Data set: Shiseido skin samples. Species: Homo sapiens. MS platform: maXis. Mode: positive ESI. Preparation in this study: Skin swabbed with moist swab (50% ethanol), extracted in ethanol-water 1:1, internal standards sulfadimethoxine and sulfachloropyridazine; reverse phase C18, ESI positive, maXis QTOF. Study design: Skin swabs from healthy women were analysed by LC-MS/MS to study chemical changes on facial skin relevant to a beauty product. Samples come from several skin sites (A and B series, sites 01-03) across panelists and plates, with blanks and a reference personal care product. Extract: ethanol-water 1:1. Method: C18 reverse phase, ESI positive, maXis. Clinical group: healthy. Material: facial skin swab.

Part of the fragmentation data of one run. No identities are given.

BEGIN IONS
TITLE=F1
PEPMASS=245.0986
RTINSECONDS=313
158.991 7
160.036 12
178.040 9
188.972 11
191.924 16
194.914 10
203.023 16
204.121 5
205.045 4
205.085 12
209.028 7
214.146 10
222.884 12
223.111 12
223.150 28
232.153 12
241.198 4
245.099 100
END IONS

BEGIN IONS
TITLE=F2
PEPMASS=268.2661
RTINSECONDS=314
118.146 2
123.114 5
155.923 7
195.042 6
196.901 6
202.103 5
211.205 5
212.923 6
215.887 8
223.885 5
225.093 10
230.969 5
268.262 100
END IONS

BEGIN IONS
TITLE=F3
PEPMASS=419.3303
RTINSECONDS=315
119.084 7
221.072 8
265.171 9
286.873 9
305.153 8
316.263 100
318.272 7
320.161 11
339.890 7
340.391 11
341.863 7
352.311 12
356.228 9
365.833 6
366.874 7
391.858 13
399.878 11
404.863 7
END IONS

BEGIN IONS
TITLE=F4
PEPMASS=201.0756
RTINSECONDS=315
162.001 11
163.959 9
171.925 10
182.981 3
184.919 3
184.968 21
187.062 6
201.072 100
END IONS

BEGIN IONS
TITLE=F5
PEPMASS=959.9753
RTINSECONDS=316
158.120 8
187.106 7
255.062 8
367.130 6
396.011 12
467.886 13
582.207 7
630.011 7
633.101 8
643.730 12
765.667 12
852.117 10
895.272 11
895.540 7
925.637 6
935.006 6
948.635 7
959.965 100
END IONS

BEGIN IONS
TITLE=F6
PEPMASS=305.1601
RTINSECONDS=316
123.046 8
179.082 9
213.023 4
243.881 1
265.133 7
267.157 2
267.916 8
273.044 7
279.888 3
281.110 9
290.903 7
294.157 9
303.148 8
303.307 5
305.158 100
END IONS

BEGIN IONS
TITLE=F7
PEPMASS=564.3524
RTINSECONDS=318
87.079 5
103.075 4
117.094 4
147.100 4
169.082 4
187.905 4
205.143 11
220.151 4
305.195 4
400.215 3
439.854 4
476.797 4
561.336 8
561.833 6
561.863 7
562.344 5
562.400 4
564.349 100
END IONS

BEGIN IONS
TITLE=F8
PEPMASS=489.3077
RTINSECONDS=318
103.075 7
226.112 4
232.119 3
232.933 3
237.903 4
247.096 3
250.944 3
255.121 3
339.853 4
368.888 3
369.866 4
375.663 4
446.853 5
455.119 4
465.244 4
486.978 4
487.342 4
489.303 100
END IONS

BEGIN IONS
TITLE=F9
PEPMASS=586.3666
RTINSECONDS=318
81.035 4
117.092 4
133.089 3
161.117 5
177.110 3
194.123 4
300.884 4
345.180 3
360.869 4
407.873 4
494.739 4
511.364 3
526.615 3
566.773 4
568.774 4
583.867 3
583.887 4
586.363 100
END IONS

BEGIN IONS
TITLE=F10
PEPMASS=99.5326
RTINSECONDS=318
79.018 33
80.058 3
88.025 100
97.032 32
END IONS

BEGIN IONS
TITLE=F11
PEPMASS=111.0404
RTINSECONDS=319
79.019 100
87.001 38
92.947 48
97.026 64
END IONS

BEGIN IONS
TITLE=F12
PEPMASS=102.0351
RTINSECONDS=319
79.019 50
84.962 57
88.023 75
90.015 24
97.029 100
END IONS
